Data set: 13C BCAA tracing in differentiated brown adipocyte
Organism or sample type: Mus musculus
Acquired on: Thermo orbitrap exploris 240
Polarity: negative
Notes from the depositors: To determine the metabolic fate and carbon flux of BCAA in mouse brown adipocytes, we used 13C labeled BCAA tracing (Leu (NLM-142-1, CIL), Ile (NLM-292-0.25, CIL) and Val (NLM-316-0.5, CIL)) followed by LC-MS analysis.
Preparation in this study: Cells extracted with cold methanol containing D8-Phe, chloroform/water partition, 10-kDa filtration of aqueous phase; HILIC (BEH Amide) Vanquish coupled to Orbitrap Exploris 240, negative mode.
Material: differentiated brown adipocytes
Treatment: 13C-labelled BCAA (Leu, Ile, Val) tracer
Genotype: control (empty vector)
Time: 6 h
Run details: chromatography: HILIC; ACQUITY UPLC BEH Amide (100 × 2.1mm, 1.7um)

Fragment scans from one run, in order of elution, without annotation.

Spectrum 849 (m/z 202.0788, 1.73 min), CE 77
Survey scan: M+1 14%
50-100% | 59.014
15-50% | 79.957; 111.961; 117.929; 121.030; 137.941
0-15% | 47.974; 61.988; 63.893; 63.903; 63.928; 65.970; 100.927; 131.018; 172.215

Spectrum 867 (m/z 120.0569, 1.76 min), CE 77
50-100% | 120.057
15-50% | 61.988
0-15% | 69.076; 75.064; 79.957; 89.104; 91.059; 101.071

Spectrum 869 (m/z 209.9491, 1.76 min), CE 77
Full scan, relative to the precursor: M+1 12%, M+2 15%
50-100% | 61.988
15-50% | 209.949
0-15% | 124.972

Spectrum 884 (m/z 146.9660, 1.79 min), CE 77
50-100% | 61.988
0-15% | 45.993

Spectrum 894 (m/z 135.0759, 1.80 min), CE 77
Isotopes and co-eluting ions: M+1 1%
50-100% | 109.942; 135.076
0-15% | 61.988; 66.010; 79.957; 80.965; 99.926; 106.078; 108.046

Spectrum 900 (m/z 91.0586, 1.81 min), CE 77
50-100% | 91.059
0-15% | 44.998; 55.976; 59.014; 61.963; 89.025

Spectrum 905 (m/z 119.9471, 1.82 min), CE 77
50-100% | 61.988
15-50% | 79.957; 91.059
0-15% | 45.993; 92.050; 119.947

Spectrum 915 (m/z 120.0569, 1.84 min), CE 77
50-100% | 61.988; 120.057
15-50% | 79.957
0-15% | 45.993; 91.059

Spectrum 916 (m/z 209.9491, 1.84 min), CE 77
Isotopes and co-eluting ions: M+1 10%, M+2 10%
50-100% | 61.988
15-50% | 209.949
0-15% | 124.972

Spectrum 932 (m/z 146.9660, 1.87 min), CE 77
50-100% | 61.988
0-15% | 45.993

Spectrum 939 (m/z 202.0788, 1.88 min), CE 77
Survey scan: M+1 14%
50-100% | 59.014; 121.030
15-50% | 61.988; 117.929
0-15% | 137.941; 150.095

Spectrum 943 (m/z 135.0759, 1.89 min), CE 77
50-100% | 109.942; 135.076
15-50% | 61.988
0-15% | 79.957; 80.965; 93.035; 99.926; 107.050; 108.045

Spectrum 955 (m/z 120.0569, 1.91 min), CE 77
50-100% | 61.988; 120.057
15-50% | 79.957
0-15% | 91.059

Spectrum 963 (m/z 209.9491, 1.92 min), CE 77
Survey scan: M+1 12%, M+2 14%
50-100% | 61.988
15-50% | 209.949
0-15% | 124.972

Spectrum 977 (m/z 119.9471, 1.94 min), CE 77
50-100% | 61.988
15-50% | 79.957
0-15% | 91.059; 119.947

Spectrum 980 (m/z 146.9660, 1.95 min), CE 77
50-100% | 61.988
0-15% | 45.993

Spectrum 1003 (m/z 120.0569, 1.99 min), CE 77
50-100% | 120.057
15-50% | 79.957
0-15% | 61.988; 89.965; 91.059; 92.051

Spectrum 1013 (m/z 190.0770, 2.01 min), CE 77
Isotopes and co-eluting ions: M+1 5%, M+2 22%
50-100% | 117.037
0-15% | 59.014; 71.014; 101.042

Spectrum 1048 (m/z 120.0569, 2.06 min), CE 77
50-100% | 79.957; 120.057
0-15% | 61.988; 91.059; 92.051

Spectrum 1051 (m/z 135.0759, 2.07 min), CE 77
50-100% | 109.942; 135.076
0-15% | 62.972; 66.010; 79.957; 80.965; 91.055; 92.025; 108.022

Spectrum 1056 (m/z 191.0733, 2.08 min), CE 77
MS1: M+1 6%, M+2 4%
50-100% | 117.037; 191.073
0-15% | 59.014; 71.014; 101.042

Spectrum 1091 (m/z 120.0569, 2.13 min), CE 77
50-100% | 79.957; 120.057
15-50% | 61.988
0-15% | 91.059; 93.035

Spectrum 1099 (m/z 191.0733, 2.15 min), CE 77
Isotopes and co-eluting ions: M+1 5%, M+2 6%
50-100% | 117.037; 191.073
0-15% | 71.014; 101.042

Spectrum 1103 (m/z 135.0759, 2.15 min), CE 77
50-100% | 109.942; 135.076
0-15% | 62.972; 65.015; 66.010; 71.014; 80.965; 91.055; 92.025; 106.078; 108.046

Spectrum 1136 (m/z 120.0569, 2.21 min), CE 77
50-100% | 79.957; 120.057
15-50% | 61.988
0-15% | 91.059; 93.035; 108.022

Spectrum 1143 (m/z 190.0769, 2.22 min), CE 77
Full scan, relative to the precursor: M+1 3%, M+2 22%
50-100% | 117.037
0-15% | 59.014; 71.014; 79.957; 101.042; 124.008; 146.959; 172.991

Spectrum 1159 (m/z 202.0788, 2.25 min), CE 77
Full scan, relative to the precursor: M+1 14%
50-100% | 121.030
15-50% | 59.014
0-15% | 85.030; 115.021

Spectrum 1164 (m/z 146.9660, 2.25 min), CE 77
50-100% | 61.988

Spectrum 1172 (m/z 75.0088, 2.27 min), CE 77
50-100% | 75.009
0-15% | 72.993

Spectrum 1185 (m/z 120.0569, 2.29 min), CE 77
50-100% | 61.988; 79.957; 120.057
0-15% | 45.993; 89.966; 91.059; 93.035

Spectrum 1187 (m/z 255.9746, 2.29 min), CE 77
50-100% | 170.997
15-50% | 96.960
0-15% | 61.988; 79.957; 155.947

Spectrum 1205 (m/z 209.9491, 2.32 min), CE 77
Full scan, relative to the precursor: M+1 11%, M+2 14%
50-100% | 61.988
15-50% | 209.949
0-15% | 154.948

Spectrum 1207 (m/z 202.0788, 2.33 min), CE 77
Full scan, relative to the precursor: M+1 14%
50-100% | 121.030
15-50% | 59.014

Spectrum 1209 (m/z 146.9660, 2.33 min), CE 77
50-100% | 61.988
0-15% | 45.993

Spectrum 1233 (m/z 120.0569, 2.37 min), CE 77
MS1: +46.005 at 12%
50-100% | 61.988; 79.957
15-50% | 120.057
0-15% | 45.993; 91.059; 93.035; 108.022

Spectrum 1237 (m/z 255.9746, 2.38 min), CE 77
50-100% | 170.997
15-50% | 96.960
0-15% | 61.988; 79.957; 155.947

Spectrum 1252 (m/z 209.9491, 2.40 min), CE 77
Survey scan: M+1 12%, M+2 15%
50-100% | 61.988
15-50% | 209.949

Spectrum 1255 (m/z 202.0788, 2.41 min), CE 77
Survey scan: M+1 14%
50-100% | 121.030
0-15% | 59.014

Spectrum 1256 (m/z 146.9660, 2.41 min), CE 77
50-100% | 61.988
0-15% | 45.993

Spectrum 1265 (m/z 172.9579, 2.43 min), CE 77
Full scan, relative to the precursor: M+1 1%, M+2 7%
50-100% | 154.947
15-50% | 76.970
0-15% | 98.956; 172.958

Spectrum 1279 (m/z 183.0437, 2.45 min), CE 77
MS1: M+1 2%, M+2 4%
50-100% | 183.044
15-50% | 79.957
0-15% | 68.996; 75.056; 80.965; 106.981; 112.986; 117.066; 119.082; 124.007

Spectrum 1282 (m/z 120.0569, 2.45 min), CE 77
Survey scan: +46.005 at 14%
50-100% | 61.988; 79.957
15-50% | 120.057
0-15% | 45.994; 91.059; 93.035

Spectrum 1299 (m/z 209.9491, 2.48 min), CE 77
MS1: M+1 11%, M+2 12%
50-100% | 61.988
15-50% | 209.949

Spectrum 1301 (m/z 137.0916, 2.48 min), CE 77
50-100% | 79.957
15-50% | 80.965; 90.083; 93.973; 137.092
0-15% | 63.962; 111.938; 119.976; 120.984; 125.963

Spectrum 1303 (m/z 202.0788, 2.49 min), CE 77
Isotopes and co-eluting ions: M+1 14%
50-100% | 121.030
15-50% | 59.014
0-15% | 117.929

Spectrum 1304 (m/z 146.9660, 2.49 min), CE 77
50-100% | 61.988
0-15% | 45.993

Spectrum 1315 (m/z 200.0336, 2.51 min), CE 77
50-100% | 121.030
15-50% | 59.014

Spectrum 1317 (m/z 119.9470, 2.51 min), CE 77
50-100% | 61.988; 79.957
0-15% | 45.993; 119.947

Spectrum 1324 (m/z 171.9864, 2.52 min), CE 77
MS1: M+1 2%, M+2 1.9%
50-100% | 61.988
0-15% | 87.009; 101.981; 154.947

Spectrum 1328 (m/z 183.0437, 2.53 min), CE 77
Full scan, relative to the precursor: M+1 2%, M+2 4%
50-100% | 79.957; 183.044
0-15% | 80.965; 106.981; 112.986; 117.066; 119.082; 124.007

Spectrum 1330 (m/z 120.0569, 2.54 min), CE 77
50-100% | 61.988; 79.957
15-50% | 120.057
0-15% | 45.994

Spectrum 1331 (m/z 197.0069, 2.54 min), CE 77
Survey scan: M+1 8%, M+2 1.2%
50-100% | 87.009
0-15% | 127.001

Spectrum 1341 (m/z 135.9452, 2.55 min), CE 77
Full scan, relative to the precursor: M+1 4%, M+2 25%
50-100% | 109.942; 135.945
0-15% | 61.988; 66.010; 79.957; 89.079; 90.083; 108.046

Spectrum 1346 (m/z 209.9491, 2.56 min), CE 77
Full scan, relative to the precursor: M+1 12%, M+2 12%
50-100% | 61.988
15-50% | 209.949

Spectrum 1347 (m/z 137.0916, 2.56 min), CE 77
50-100% | 79.957; 80.965
15-50% | 90.083; 93.973; 137.092
0-15% | 63.963; 111.938; 119.976; 120.984; 125.963

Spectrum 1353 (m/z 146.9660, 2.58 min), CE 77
50-100% | 61.988
0-15% | 45.993

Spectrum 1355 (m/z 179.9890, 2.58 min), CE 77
50-100% | 79.957; 179.989
15-50% | 68.996
0-15% | 41.998; 45.993; 61.988; 80.965; 94.981; 106.981; 108.054; 116.072; 124.007

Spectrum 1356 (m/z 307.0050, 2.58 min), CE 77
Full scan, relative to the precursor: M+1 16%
50-100% | 87.009
15-50% | 197.007
0-15% | 61.988; 127.001; 137.987

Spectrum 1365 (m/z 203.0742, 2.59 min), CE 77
50-100% | 59.014; 121.030
15-50% | 64.074; 65.096; 67.080; 95.991

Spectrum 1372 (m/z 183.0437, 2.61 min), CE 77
50-100% | 79.957; 183.044
0-15% | 61.988; 68.996; 80.965; 106.981; 112.986; 117.066; 119.082; 124.007
